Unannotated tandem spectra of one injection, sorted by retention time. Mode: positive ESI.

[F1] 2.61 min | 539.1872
mz <- c(155.0683, 171.1046, 176.1162, 187.1458, 206.0841, 211.0943, 223.0734, 226.0157, 235.0867, 244.9935, 253.1523, 265.0992, 265.1414, 267.1562, 278.0872, 279.0832, 295.1187, 297.1372, 298.1473, 300.0657, 311.0341, 323.0113, 323.1366, 333.1034, 357.1324, 369.1239, 383.1550, 385.0753, 385.1378, 391.0461, 405.0310, 431.1785, 445.1596, 485.3038, 537.1948, 539.1864)
intensity <- c(232, 200, 200, 216, 168, 232, 288, 264, 208, 208, 208, 192, 208, 200, 280, 248, 176, 216, 192, 240, 184, 224, 232, 264, 184, 296, 184, 200, 248, 264, 256, 200, 208, 232, 176, 999)

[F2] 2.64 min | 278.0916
mz <- c(120.0802, 120.0995, 150.0957, 175.0134, 177.0188, 177.0585, 203.1189, 208.1162, 211.0279, 231.0512, 237.0667, 248.0737, 249.0630, 250.0474, 259.0547, 259.0867, 260.9235, 262.1058, 267.0745)
intensity <- c(426, 397, 382, 411, 235, 294, 235, 455, 382, 485, 353, 397, 999, 323, 323, 279, 338, 353, 279)

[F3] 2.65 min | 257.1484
mz <- c(99.0426, 101.0744, 111.0792, 121.0356, 123.1159, 128.0039, 128.1098, 129.0673, 130.0520, 131.0553, 139.0497, 145.0568, 147.0761, 148.0849, 173.0511, 179.1077, 189.1649, 194.1189, 202.1040, 211.1468, 212.1319, 220.0680, 221.1625, 226.1480, 231.0619, 238.9565, 239.0765, 239.1658, 240.1178, 241.1269, 249.0724, 250.0697, 255.0352, 255.0766, 257.1450)
intensity <- c(198, 310, 198, 241, 370, 241, 224, 233, 586, 301, 198, 241, 388, 224, 198, 233, 198, 112, 250, 293, 207, 172, 146, 190, 241, 172, 233, 164, 362, 190, 233, 198, 172, 258, 999)

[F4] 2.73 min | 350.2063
mz <- c(105.0651, 107.0854, 109.1030, 121.1033, 123.1157, 143.0941, 145.0458, 159.0656, 177.0346, 193.0353, 196.0462, 202.1048, 209.0624, 216.1228, 217.1145, 222.0634, 229.0318, 230.0999, 236.0711, 237.0390, 239.0903, 239.1285, 240.0903, 242.1374, 243.1208, 243.1455, 244.0439, 248.0830, 250.1513, 259.1155, 279.1155, 312.8880, 320.0876, 329.1139, 331.1620, 350.2071)
intensity <- c(193, 150, 169, 169, 180, 223, 162, 150, 205, 150, 259, 746, 187, 175, 205, 144, 199, 180, 175, 193, 999, 144, 144, 144, 283, 373, 187, 199, 205, 205, 193, 180, 223, 187, 162, 548)

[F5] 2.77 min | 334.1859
mz <- c(87.0448, 111.0832, 112.0697, 113.0599, 114.0645, 134.0974, 137.0585, 140.0590, 149.0511, 151.0417, 151.0931, 171.1102, 184.0983, 185.1032, 191.0486, 194.0857, 205.0111, 207.0549, 216.1096, 221.0500, 233.0673, 247.1013, 250.9713, 263.1500, 267.0522, 285.0361, 288.1681, 289.0884, 291.2493, 307.1835, 314.8856, 315.2391, 316.1838, 317.8575, 332.1128, 334.1855)
intensity <- c(46, 36, 50, 169, 44, 83, 60, 50, 58, 72, 40, 83, 64, 85, 77, 54, 36, 34, 81, 44, 83, 70, 56, 193, 34, 66, 46, 48, 44, 40, 42, 56, 60, 64, 44, 999)

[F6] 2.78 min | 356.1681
mz <- c(101.0705, 111.0832, 116.0683, 135.9719, 157.9899, 187.0265, 197.0797, 217.0270, 221.8769, 230.0490, 234.0717, 235.0630, 239.0828, 239.1228, 240.0939, 244.1408, 261.7997, 269.0934, 273.1298, 285.1269, 286.1029, 297.0762, 299.0738, 309.0607, 313.1070, 313.1317, 319.1832, 325.0735, 329.0041, 331.1239, 337.0596, 337.1605, 337.2205, 338.9121, 354.2039, 356.1709)
intensity <- c(247, 174, 257, 266, 339, 229, 183, 156, 312, 202, 183, 183, 238, 156, 266, 247, 229, 229, 156, 156, 247, 238, 192, 174, 183, 202, 247, 275, 202, 202, 247, 293, 202, 247, 183, 999)

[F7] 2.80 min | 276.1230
mz <- c(111.0493, 111.0806, 111.1101, 112.0830, 131.9952, 134.0156, 142.0050, 143.1082, 152.0310, 164.0184, 169.0632, 178.0517, 185.0241, 202.0725, 203.0358, 207.1374, 210.0832, 220.0841, 221.0460, 228.0878, 229.0889, 243.0677, 246.1025, 247.1020, 251.1097, 252.0979, 269.1171, 269.3279, 270.1104, 272.0801)
intensity <- c(37, 999, 36, 125, 38, 45, 32, 44, 45, 36, 37, 48, 38, 64, 35, 38, 61, 63, 76, 51, 37, 35, 69, 41, 72, 49, 128, 43, 45, 39)

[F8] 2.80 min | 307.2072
mz <- c(111.0776, 112.0842, 117.0785, 121.0397, 121.0638, 123.1190, 139.0491, 145.0253, 150.0907, 160.0235, 164.9225, 179.1046, 202.1067, 204.1047, 212.0937, 221.0435, 233.1609, 239.0760, 243.0740, 247.0613, 265.0894, 265.1558, 266.0760, 268.1624, 269.1154, 271.0562, 286.0717, 290.1586, 291.1257, 302.1978, 305.1129)
intensity <- c(724, 649, 500, 724, 999, 599, 799, 500, 624, 749, 150, 699, 400, 450, 500, 575, 724, 649, 350, 549, 874, 450, 774, 599, 624, 849, 575, 624, 749, 425, 575)

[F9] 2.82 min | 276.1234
mz <- c(91.0546, 111.0800, 112.0827, 113.0814, 115.1129, 116.0012, 129.0669, 137.1116, 143.0224, 151.0493, 152.0333, 155.0717, 160.0249, 166.0521, 169.0575, 173.0768, 178.0480, 184.0750, 203.0321, 204.0374, 215.1175, 220.0820, 221.0431, 223.0166, 225.0346, 228.0874, 246.0990, 247.1143, 251.0272, 251.1074, 259.0766, 268.0806, 269.0564, 269.1170, 270.0977, 272.1095)
intensity <- c(34, 999, 122, 34, 34, 39, 66, 32, 43, 54, 33, 34, 50, 43, 65, 45, 35, 38, 54, 38, 35, 57, 167, 41, 40, 71, 69, 33, 33, 34, 30, 37, 38, 197, 44, 43)

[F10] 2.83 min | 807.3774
mz <- c(221.0966, 228.0890, 251.1026, 252.0864, 252.1106, 253.0791, 269.1155, 270.1057, 279.1317, 287.1263, 319.1357, 336.1608, 336.2033, 337.1478, 354.1711, 379.1942, 398.2339, 405.4435, 423.1651, 441.1848, 445.2432, 446.2337, 463.2625, 466.1964, 482.0842, 507.2501, 508.2455, 541.1306, 544.7546, 548.8760, 551.2391, 551.3562, 552.2380, 553.2414, 573.2240, 678.7610)
intensity <- c(78, 49, 97, 54, 49, 49, 204, 64, 75, 131, 78, 156, 49, 61, 67, 85, 51, 54, 101, 86, 61, 101, 96, 70, 70, 150, 51, 69, 59, 51, 999, 51, 274, 123, 53, 53)

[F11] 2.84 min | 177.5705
mz <- c(93.9506, 95.0852, 102.0134, 111.0802, 112.0863, 124.0012, 124.0445, 142.0231, 143.9792, 152.0612, 157.0573, 159.9707, 166.0627, 167.0679)
intensity <- c(100, 599, 450, 999, 566, 666, 383, 566, 483, 633, 500, 450, 333, 583)

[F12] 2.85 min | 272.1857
mz <- c(85.0275, 106.9741, 111.0829, 130.1167, 134.9425, 144.1011, 173.9348, 179.0727, 180.0788, 196.0992, 206.9513, 211.1088, 222.0722, 223.0021, 228.1585, 248.9651, 249.8111, 254.1102, 256.1651, 262.0795, 264.0757, 267.0614)
intensity <- c(610, 166, 749, 888, 416, 749, 944, 805, 999, 777, 305, 610, 610, 805, 805, 444, 527, 777, 333, 722, 555, 666)

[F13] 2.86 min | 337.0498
mz <- c(104.0473, 127.0707, 135.1141, 137.0060, 139.0193, 169.0172, 175.1641, 183.0715, 185.0140, 187.9947, 190.0272, 194.0776, 205.0997, 206.0048, 206.0305, 217.0242, 219.0208, 234.0201, 237.0275, 244.0166, 245.0068, 254.8893, 263.0549, 264.1121, 280.0320, 291.0185, 317.1587, 319.0426, 319.1372, 319.2297, 319.9916, 320.0603, 321.0363, 326.2454, 327.0876, 335.2306)
intensity <- c(134, 172, 204, 178, 178, 204, 146, 191, 172, 153, 204, 140, 153, 165, 140, 223, 172, 134, 134, 178, 172, 146, 242, 293, 178, 165, 134, 999, 146, 216, 178, 210, 134, 165, 159, 172)

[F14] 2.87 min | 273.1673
mz <- c(97.0629, 108.0917, 207.0494, 214.1179, 217.0712, 220.0240, 221.0147, 222.9760, 227.0536, 230.0355, 235.9586, 241.1599, 254.9148, 265.0548, 271.1524, 273.1689)
intensity <- c(115, 75, 143, 93, 78, 84, 68, 53, 44, 93, 44, 68, 65, 53, 37, 999)

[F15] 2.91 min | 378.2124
mz <- c(112.0739, 113.0598, 114.0623, 171.1362, 181.0559, 185.1682, 187.9972, 205.1593, 206.0560, 221.9213, 226.0612, 233.0216, 241.0142, 247.1339, 265.1323, 275.0420, 288.1072, 293.1385, 304.0467, 309.1061, 319.1581, 330.1884, 335.1318, 336.9169, 338.1316, 339.1064, 355.6858, 359.1118, 360.1843, 361.1942, 368.0924, 378.2128)
intensity <- c(86, 223, 104, 82, 132, 54, 123, 136, 118, 150, 118, 114, 104, 132, 118, 182, 136, 109, 91, 141, 86, 50, 109, 73, 114, 168, 154, 73, 54, 104, 91, 999)

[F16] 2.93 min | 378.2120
mz <- c(113.0543, 119.0848, 129.1035, 139.0332, 159.0981, 169.1102, 185.1221, 196.2083, 202.9035, 203.1093, 205.1193, 209.1606, 231.9345, 236.0745, 236.1296, 245.1436, 267.1530, 269.0736, 272.8861, 279.1192, 283.0925, 293.1827, 302.1916, 305.0161, 309.0395, 309.0885, 317.1688, 323.1909, 334.8656, 342.1937, 347.0515, 348.7118, 356.9224, 358.9833, 373.1222, 378.2085)
intensity <- c(162, 182, 115, 230, 135, 122, 149, 142, 216, 182, 216, 203, 149, 115, 196, 135, 135, 209, 175, 135, 203, 128, 115, 135, 317, 169, 128, 169, 115, 162, 243, 324, 149, 162, 182, 999)

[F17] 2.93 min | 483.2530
mz <- c(144.0798, 179.0517, 187.0890, 197.0097, 217.0855, 225.0502, 229.0622, 239.0886, 240.0937, 249.1541, 251.1163, 265.1443, 267.1217, 267.1572, 268.1645, 269.0050, 300.9155, 317.0731, 325.2672, 336.1057, 357.0541, 361.2016, 369.1093, 371.2358, 390.8264, 391.0705, 393.8321, 405.1600, 423.6779, 426.2190, 428.8585, 438.0420, 458.7033, 459.4586, 480.2859, 481.2421)
intensity <- c(229, 147, 123, 106, 123, 259, 217, 447, 170, 100, 118, 235, 359, 999, 306, 94, 123, 135, 141, 112, 141, 106, 106, 123, 123, 118, 100, 123, 141, 188, 100, 176, 135, 147, 176, 129)

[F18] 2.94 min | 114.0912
mz <- c(113.6734, 114.0908, 114.1389, 114.3006, 114.4838)
intensity <- c(97, 999, 149, 97, 65)

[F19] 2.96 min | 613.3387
mz <- c(123.0795, 169.0558, 177.0481, 198.1238, 219.1031, 267.1497, 273.0211, 293.1316, 300.0526, 309.1201, 343.0416, 343.1670, 367.1605, 367.2027, 368.0733, 370.1738, 395.1137, 395.4819, 396.1158, 411.8659, 420.2417, 425.1057, 431.1712, 452.7940, 464.1491, 471.7396, 506.1210, 510.0713, 510.1747, 520.7819, 546.9991, 557.1717, 567.2008, 611.1917, 611.2261, 613.3384)
intensity <- c(77, 54, 113, 56, 74, 54, 83, 98, 89, 51, 92, 51, 62, 86, 95, 54, 92, 116, 83, 56, 59, 92, 92, 62, 98, 59, 134, 92, 74, 65, 62, 89, 48, 68, 71, 999)

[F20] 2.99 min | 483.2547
mz <- c(104.1081, 113.0500, 151.0440, 159.0806, 167.0704, 184.0101, 227.1313, 236.0837, 237.0761, 239.0426, 239.0919, 253.1413, 265.1370, 266.1448, 267.1552, 268.0901, 268.1614, 269.1749, 273.0342, 276.8846, 283.0523, 299.1494, 319.1026, 327.1231, 342.0869, 342.8461, 367.1072, 391.1099, 446.1022, 455.2721, 463.2827, 464.2305, 465.2523, 481.1504, 481.2411, 483.2586)
intensity <- c(107, 99, 110, 95, 114, 92, 99, 88, 84, 99, 88, 264, 107, 84, 999, 125, 246, 92, 140, 92, 88, 107, 88, 95, 110, 151, 95, 107, 125, 92, 95, 88, 176, 162, 95, 107)

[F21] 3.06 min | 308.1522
mz <- c(95.0833, 97.0665, 120.0116, 121.0328, 122.0278, 127.0726, 133.0959, 136.0715, 151.0757, 159.0703, 163.1526, 185.1246, 186.1611, 203.1076, 215.0654, 219.0762, 220.0973, 221.1089, 230.0819, 245.1246, 250.1072, 263.1022, 272.1330, 273.1168, 283.0788, 289.2538, 290.1423, 291.0921, 291.1256, 294.0560, 295.0779, 304.0740, 306.1507, 308.1504)
intensity <- c(606, 344, 557, 393, 573, 409, 376, 409, 475, 590, 606, 507, 475, 638, 638, 557, 507, 524, 622, 459, 409, 393, 459, 409, 540, 507, 655, 376, 393, 442, 376, 360, 360, 999)

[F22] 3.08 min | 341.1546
mz <- c(83.0523, 106.0434, 116.0704, 123.0730, 124.0049, 130.0489, 131.0683, 133.0869, 151.0711, 163.0791, 166.9033, 167.0731, 168.0347, 173.0643, 175.0981, 210.0199, 214.0914, 221.0424, 227.1195, 230.1457, 231.0530, 232.0591, 234.0961, 236.9935, 248.0647, 263.0902, 279.1178, 280.0518, 299.1083, 311.0913, 324.1191, 328.1074, 341.1554)
intensity <- c(133, 122, 76, 84, 110, 95, 72, 76, 65, 110, 106, 118, 99, 103, 114, 84, 114, 114, 122, 114, 144, 103, 122, 171, 84, 80, 99, 114, 114, 137, 72, 163, 999)

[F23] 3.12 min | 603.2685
mz <- c(185.1461, 199.0663, 209.0478, 216.0622, 223.0645, 227.0258, 227.0600, 245.0691, 246.0680, 249.3108, 253.1998, 263.0808, 264.0841, 266.0761, 266.1086, 268.0907, 288.1302, 309.0389, 342.2004, 355.2043, 357.1324, 389.4685, 395.2039, 399.1489, 413.1795, 415.0836, 415.1624, 416.1678, 417.1691, 419.1674, 431.2033, 433.1284, 433.1715, 434.1748, 509.2069, 597.3367)
intensity <- c(34, 35, 64, 34, 31, 33, 312, 337, 35, 32, 39, 347, 98, 33, 35, 38, 31, 31, 31, 34, 31, 34, 47, 31, 49, 38, 999, 201, 55, 33, 39, 35, 73, 42, 38, 35)

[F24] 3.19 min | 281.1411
mz <- c(95.0843, 97.0098, 109.1023, 117.0745, 133.0685, 139.0568, 145.0641, 147.0762, 160.1222, 162.0234, 163.0291, 163.1427, 165.0944, 177.1648, 179.0495, 180.0579, 182.1160, 195.0191, 207.1753, 222.0876, 225.1129, 229.1468, 237.0732, 237.1560, 239.0428, 239.1259, 245.1095, 259.0808, 261.0977, 263.1128, 263.1386, 268.0914, 270.1790, 270.9619, 274.1049, 281.1382)
intensity <- c(483, 403, 580, 500, 451, 322, 419, 354, 306, 935, 500, 435, 435, 387, 564, 580, 435, 403, 306, 500, 322, 644, 419, 290, 419, 483, 435, 387, 370, 467, 403, 435, 403, 483, 467, 999)

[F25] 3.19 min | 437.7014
mz <- c(105.1062, 121.0350, 139.0511, 144.1062, 145.0593, 156.0485, 179.0678, 182.0623, 184.0739, 207.1036, 213.0757, 218.0726, 219.1444, 221.1418, 223.0918, 233.0764, 233.1829, 239.0890, 241.0947, 242.1255, 253.1434, 254.9750, 258.1104, 267.1206, 269.1097, 293.1386, 323.1518, 368.1728, 382.9767, 390.2324, 414.2135, 416.2019, 418.1950, 437.7068)
intensity <- c(129, 206, 226, 290, 180, 213, 303, 174, 735, 200, 200, 174, 129, 213, 174, 180, 213, 180, 129, 135, 129, 200, 174, 135, 219, 187, 142, 193, 129, 193, 187, 187, 135, 999)

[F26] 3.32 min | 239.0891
mz <- c(124.0333, 133.0705, 163.0710, 196.9897, 198.9567, 207.0200, 208.0700, 213.1507, 216.1003, 217.0997, 221.1116, 222.0751, 223.0615, 223.0972, 237.1677, 237.2290, 239.0886)
intensity <- c(48, 40, 28, 28, 24, 24, 40, 31, 47, 24, 23, 30, 27, 26, 26, 28, 999)

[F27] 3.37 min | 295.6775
mz <- c(76.0212, 78.0177, 84.0900, 85.0257, 105.0673, 107.0855, 109.0710, 116.0173, 116.0338, 122.0301, 133.0999, 143.9950, 145.0208, 145.1047, 147.1171, 153.0921, 158.1174, 162.0222, 164.0203, 177.0336, 177.1647, 178.0299, 179.0486, 179.1023, 181.0419, 195.1023, 209.1029, 215.1795, 223.1065, 238.1474, 251.1289, 253.1397, 254.1327, 258.1659, 261.1222, 277.0999)
intensity <- c(124, 61, 65, 83, 54, 54, 66, 177, 58, 56, 61, 58, 58, 58, 56, 66, 82, 744, 88, 99, 61, 65, 999, 59, 109, 54, 54, 66, 68, 56, 54, 63, 54, 82, 93, 65)

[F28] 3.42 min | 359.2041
mz <- c(101.1001, 113.0623, 151.1072, 155.0295, 162.0141, 163.0429, 169.0837, 181.0821, 196.0681, 198.0054, 199.1194, 223.0671, 227.0585, 227.1186, 240.9917, 258.1382, 260.3185, 271.0559, 277.0925, 295.1594, 297.2192, 317.0117, 317.1549, 322.2490, 323.2328, 327.1941, 331.0671, 331.2193, 332.2494, 339.2372, 341.1067, 343.1548, 357.1884, 357.2240, 357.2713, 359.2038)
intensity <- c(102, 125, 117, 106, 68, 72, 110, 114, 68, 91, 72, 117, 79, 91, 61, 132, 64, 98, 68, 64, 61, 64, 106, 102, 76, 76, 64, 79, 79, 76, 76, 117, 83, 72, 87, 999)

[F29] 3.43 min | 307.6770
mz <- c(81.0676, 95.0482, 101.0441, 101.0601, 102.0515, 119.0801, 137.0952, 139.0750, 143.0080, 144.0064, 145.0611, 156.0084, 159.1152, 162.0200, 163.0258, 165.0707, 173.1396, 174.1053, 176.0764, 177.1243, 178.1197, 179.0490, 189.0246, 193.1539, 197.0090, 205.9180, 217.9747, 218.0130, 271.0166, 285.0081, 287.0896, 288.0757, 291.1360, 291.1632, 298.2329, 299.6756)
intensity <- c(231, 239, 246, 276, 224, 268, 201, 246, 283, 246, 194, 231, 201, 999, 209, 253, 253, 239, 261, 201, 194, 552, 306, 209, 231, 201, 209, 276, 239, 209, 209, 201, 216, 209, 209, 253)

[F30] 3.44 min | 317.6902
mz <- c(76.0223, 85.0274, 93.0724, 109.1019, 117.0590, 125.0934, 144.0121, 145.0611, 150.0637, 156.1375, 162.0204, 163.0277, 163.1167, 177.0317, 178.0188, 179.0475, 181.0420, 193.1014, 194.0851, 213.1098, 230.0361, 234.1196, 241.0784, 246.1542, 249.1974, 270.1715, 273.0663, 273.0959, 279.9042, 280.1425, 299.1451, 299.1933, 300.2034, 301.0494, 303.2025, 316.1048)
intensity <- c(230, 203, 318, 292, 177, 186, 380, 221, 203, 186, 433, 256, 221, 212, 265, 999, 371, 221, 212, 318, 186, 354, 212, 239, 327, 310, 310, 195, 230, 407, 195, 345, 256, 203, 274, 256)

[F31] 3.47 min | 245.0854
mz <- c(126.0442, 141.1306, 145.0181, 146.0391, 159.0652, 163.0219, 181.0622, 201.0239, 201.0521, 204.0706, 210.0049, 219.0967, 228.0592, 229.0859, 229.1432, 245.0875)
intensity <- c(217, 197, 156, 285, 211, 251, 190, 129, 258, 170, 129, 190, 184, 211, 136, 999)

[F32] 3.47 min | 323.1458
mz <- c(116.0079, 123.1190, 137.0628, 145.0613, 175.1160, 178.1225, 184.0232, 185.9300, 188.0978, 189.1152, 191.1445, 215.1148, 219.1733, 223.1275, 233.0758, 243.0554, 245.0870, 245.1400, 249.1442, 252.1298, 253.0192, 262.0776, 280.9883, 283.0986, 287.0494, 307.1589, 310.1953, 315.2170, 321.1789, 323.1473)
intensity <- c(85, 85, 82, 58, 52, 73, 27, 43, 49, 52, 104, 104, 94, 100, 58, 94, 55, 73, 49, 73, 73, 113, 18, 55, 58, 97, 58, 61, 88, 999)

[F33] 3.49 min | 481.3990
mz <- c(122.0806, 123.1174, 140.1444, 141.1482, 181.0476, 196.0853, 222.1584, 247.0146, 252.1111, 263.0961, 281.1721, 295.0813, 300.0176, 303.1162, 312.1592, 313.0888, 315.1324, 321.8816, 324.2476, 336.8981, 342.2609, 349.2024, 363.1833, 374.6890, 377.0287, 384.7005, 392.7731, 420.2819, 435.2326, 445.0549, 447.1580, 462.2240, 462.8365, 479.2863, 479.8271, 481.3987)
intensity <- c(36, 41, 87, 51, 51, 43, 51, 44, 38, 41, 44, 46, 48, 38, 44, 53, 56, 38, 43, 38, 97, 51, 44, 48, 53, 44, 53, 39, 44, 43, 48, 39, 43, 43, 43, 999)

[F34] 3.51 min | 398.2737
mz <- c(92.0094, 103.0768, 107.0485, 116.0596, 122.0367, 127.0728, 129.0651, 129.0923, 133.0846, 135.0815, 147.1000, 173.1159, 175.1112, 177.0296, 191.1312, 201.1288, 205.1308, 213.1192, 225.1100, 237.1161, 245.1000, 261.1877, 273.0573, 286.1634, 287.1918, 309.0256, 315.0056, 353.2037, 357.2085, 368.0886, 371.1055, 377.0022, 381.2398, 385.1739, 396.1982, 398.2761)
intensity <- c(112, 180, 135, 99, 122, 112, 144, 175, 117, 122, 382, 144, 112, 103, 99, 95, 149, 117, 162, 90, 122, 103, 90, 112, 126, 189, 103, 85, 126, 95, 103, 103, 90, 103, 112, 999)

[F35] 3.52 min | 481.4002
mz <- c(123.1193, 124.0469, 140.1459, 141.1499, 169.1076, 172.0937, 173.1219, 210.1151, 237.1140, 239.0920, 241.0791, 244.9629, 249.1447, 257.0396, 259.0900, 267.1725, 287.1513, 299.1632, 305.1554, 326.9755, 349.0839, 353.6792, 369.4156, 371.1400, 384.1544, 387.1501, 389.0725, 406.3676, 409.2068, 423.9609, 431.0058, 435.2498, 445.9551, 453.1967, 478.2805, 481.4014)
intensity <- c(170, 111, 353, 123, 119, 111, 139, 139, 95, 131, 99, 107, 95, 119, 91, 103, 127, 163, 147, 103, 119, 119, 123, 95, 99, 131, 95, 143, 115, 107, 107, 115, 103, 123, 103, 999)

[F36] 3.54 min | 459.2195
mz <- c(99.0386, 170.1216, 177.1143, 179.0890, 184.0722, 195.0495, 201.0525, 207.0433, 219.0234, 225.0980, 230.1395, 231.0588, 237.0975, 261.1071, 280.1548, 281.0623, 291.1165, 309.0569, 317.0446, 322.1571, 327.0762, 360.3732, 365.0229, 396.8017, 404.1144, 405.2482, 422.0275, 423.2721, 427.2104, 430.2535, 431.0305, 436.3597, 439.2014, 447.0743, 457.2523, 459.2231)
intensity <- c(106, 135, 84, 84, 95, 113, 80, 139, 139, 146, 80, 84, 139, 110, 95, 80, 106, 95, 99, 106, 95, 132, 99, 99, 91, 99, 102, 99, 88, 80, 80, 80, 106, 121, 106, 999)

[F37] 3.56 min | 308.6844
mz <- c(76.0219, 85.0275, 88.0210, 93.0682, 95.0840, 97.9673, 99.0802, 111.1271, 116.0170, 117.0917, 135.1173, 144.0120, 145.0639, 145.1071, 149.0996, 149.1361, 151.0501, 159.1207, 162.0217, 162.1191, 179.0472, 180.0502, 181.0463, 227.0142, 236.1295, 237.1129, 242.0881, 245.0496, 255.1656, 266.0668, 272.2033, 278.2149, 292.1776, 293.9914, 300.1825, 307.1619)
intensity <- c(59, 153, 88, 86, 92, 80, 80, 59, 216, 67, 67, 126, 71, 71, 59, 65, 63, 92, 607, 61, 999, 80, 65, 63, 69, 59, 59, 80, 65, 63, 73, 61, 63, 69, 61, 473)

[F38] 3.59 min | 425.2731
mz <- c(85.0699, 98.9753, 101.0605, 103.0747, 103.0987, 129.0915, 130.0943, 144.9969, 147.1014, 148.1150, 161.1142, 165.0586, 173.0932, 173.1189, 195.0998, 237.1499, 239.0812, 259.0776, 260.0691, 263.0579, 265.1065, 283.1162, 292.0550, 297.9797, 302.0777, 305.8866, 320.8398, 333.9809, 349.1399, 364.0728, 389.8431, 397.0957, 411.2319, 417.1695, 423.1823, 423.2090)
intensity <- c(218, 201, 285, 999, 327, 730, 243, 210, 411, 252, 201, 201, 218, 235, 235, 285, 395, 319, 252, 269, 260, 277, 243, 235, 201, 218, 235, 218, 260, 277, 277, 285, 218, 252, 210, 319)

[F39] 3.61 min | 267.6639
mz <- c(76.0382, 76.0590, 77.0470, 85.0276, 86.0258, 94.0319, 103.0663, 107.0670, 109.1002, 116.0179, 122.0301, 133.0983, 137.0608, 141.0624, 144.0081, 144.1014, 161.0610, 162.0229, 162.1217, 164.0163, 180.9568, 185.0842, 195.1144, 207.0262, 208.1825, 214.1817, 216.1527, 230.1396, 235.0506, 244.1251, 257.0460, 258.1743, 259.0967, 266.1124)
intensity <- c(157, 151, 232, 128, 197, 209, 128, 186, 221, 285, 168, 151, 145, 168, 192, 145, 203, 999, 128, 128, 157, 215, 174, 151, 186, 163, 209, 192, 168, 134, 128, 285, 186, 157)

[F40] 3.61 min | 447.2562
mz <- c(83.0832, 105.0673, 123.0398, 123.0972, 150.1301, 157.0151, 162.0329, 175.1111, 177.0216, 179.0517, 189.0444, 192.1098, 215.0394, 217.0826, 231.0861, 249.1416, 258.2703, 261.1201, 269.1292, 271.9199, 285.0830, 294.9962, 331.1318, 332.1358, 383.1831, 405.2060, 409.1181, 410.2589, 411.2033, 414.2255, 427.2316, 429.2010, 431.1340, 444.7279, 445.2484, 447.2585)
intensity <- c(97, 95, 89, 65, 65, 65, 92, 67, 81, 73, 78, 65, 62, 62, 65, 62, 78, 78, 70, 65, 103, 81, 108, 100, 73, 143, 81, 65, 76, 67, 100, 81, 78, 81, 92, 999)

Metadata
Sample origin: Homo sapiens
Acquired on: maXis
Preparation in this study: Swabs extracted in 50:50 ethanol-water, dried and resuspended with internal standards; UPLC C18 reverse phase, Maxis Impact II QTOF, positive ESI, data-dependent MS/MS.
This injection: method: reverse phase C18, positive ESI, Maxis Impact II; clinical group: healthy; time: Week 7; material: skin swab, armpit
Data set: Lululemon clothes study
